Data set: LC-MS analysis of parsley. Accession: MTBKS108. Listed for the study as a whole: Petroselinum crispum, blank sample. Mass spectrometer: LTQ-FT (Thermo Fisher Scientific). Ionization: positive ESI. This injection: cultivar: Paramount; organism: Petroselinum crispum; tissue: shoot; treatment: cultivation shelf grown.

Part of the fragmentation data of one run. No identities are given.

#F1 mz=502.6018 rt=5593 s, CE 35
m/z (Th)	rel_int
485.318	610
484.447	1000
459.559	151
458.526	195
456.459	291
453.218	169
449.430	131
442.358	156
438.512	160
421.275	142
417.507	103
403.460	198
363.162	105
356.836	127
335.172	163
295.369	103
294.236	127
209.205	108

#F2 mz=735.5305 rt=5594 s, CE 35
m/z (Th)	rel_int
717.586	1000
716.900	162
699.619	126
686.488	68
679.252	79
647.562	78
634.649	71
603.390	71
581.559	86
579.370	129
563.713	68
555.308	84
552.796	73
519.374	140
491.477	368
483.727	66
479.456	96
319.144	73

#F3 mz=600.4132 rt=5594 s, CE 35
m/z (Th)	rel_int
582.509	560
581.401	770
564.472	138
563.475	159
543.598	74
508.499	334
507.456	1000
420.442	67
415.259	81
391.302	171
378.312	67
377.235	75
275.193	72
262.098	386
237.238	83
222.198	72
221.168	281
209.191	72

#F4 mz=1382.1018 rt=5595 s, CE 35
m/z (Th)	rel_int
1382.106	1000
1344.802	78
1305.333	78
1175.199	90
1081.717	234
1054.322	287
1049.470	208

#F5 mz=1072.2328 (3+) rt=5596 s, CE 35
m/z (Th)	rel_int
1055.230	216
1054.469	182
1053.851	1000
1027.766	202
1011.896	196
997.665	126
942.681	167
921.205	136
895.627	168
888.631	162
885.506	174
884.796	123
856.622	176
794.345	119
760.326	183
743.324	119
734.755	114
486.893	119

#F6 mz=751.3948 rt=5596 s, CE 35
m/z (Th)	rel_int
733.632	185
732.605	57
589.446	1000
588.476	347
571.531	179
570.449	55

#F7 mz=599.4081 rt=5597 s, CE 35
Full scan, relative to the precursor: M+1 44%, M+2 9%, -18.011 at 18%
m/z (Th)	rel_int
583.333	108
582.466	835
581.442	1000
563.384	151
555.621	94
525.470	119
508.491	494
507.389	945
489.400	119
441.304	109
415.346	107
391.398	167
377.356	128
365.335	161
262.047	649
233.107	97
221.119	647
203.166	104

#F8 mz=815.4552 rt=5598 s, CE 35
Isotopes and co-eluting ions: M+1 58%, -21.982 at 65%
m/z (Th)	rel_int
797.573	175
796.641	77
787.668	130
771.695	57
745.483	80
730.568	58
729.469	240
674.934	47
565.487	399
559.482	54
537.396	64
523.417	81
522.477	55
519.531	71
506.921	70
505.413	70
491.393	1000
347.243	138

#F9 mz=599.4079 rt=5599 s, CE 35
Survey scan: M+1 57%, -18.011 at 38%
m/z (Th)	rel_int
581.464	1000
580.722	263
563.465	171
553.264	126
543.180	84
525.424	110
507.542	935
506.894	139
489.321	111
419.405	112
391.367	94
377.237	90
365.381	97
299.242	94
281.309	78
263.189	82
233.002	82
221.112	369

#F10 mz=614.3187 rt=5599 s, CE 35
m/z (Th)	rel_int
597.287	1000
596.420	840
595.408	795
572.462	163
570.582	139
568.239	128
567.436	179
554.541	122
553.393	323
551.208	133
539.494	198
474.152	122
442.400	132
441.300	132
395.289	164
333.403	130
271.162	140
227.193	936

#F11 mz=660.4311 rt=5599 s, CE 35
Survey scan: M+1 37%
m/z (Th)	rel_int
642.619	719
641.639	1000
629.076	208
619.542	262
614.191	145
603.859	210
601.560	223
600.099	207
597.711	182
587.804	232
585.952	145
557.629	309
544.466	162
520.204	158
519.579	357
516.053	152
463.468	429
416.306	157

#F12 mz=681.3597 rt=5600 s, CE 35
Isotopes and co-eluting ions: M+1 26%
m/z (Th)	rel_int
663.589	157
662.648	288
607.260	45
595.238	136
549.161	569
523.598	57
509.376	89
475.315	54
433.414	47
301.203	1000
286.025	63
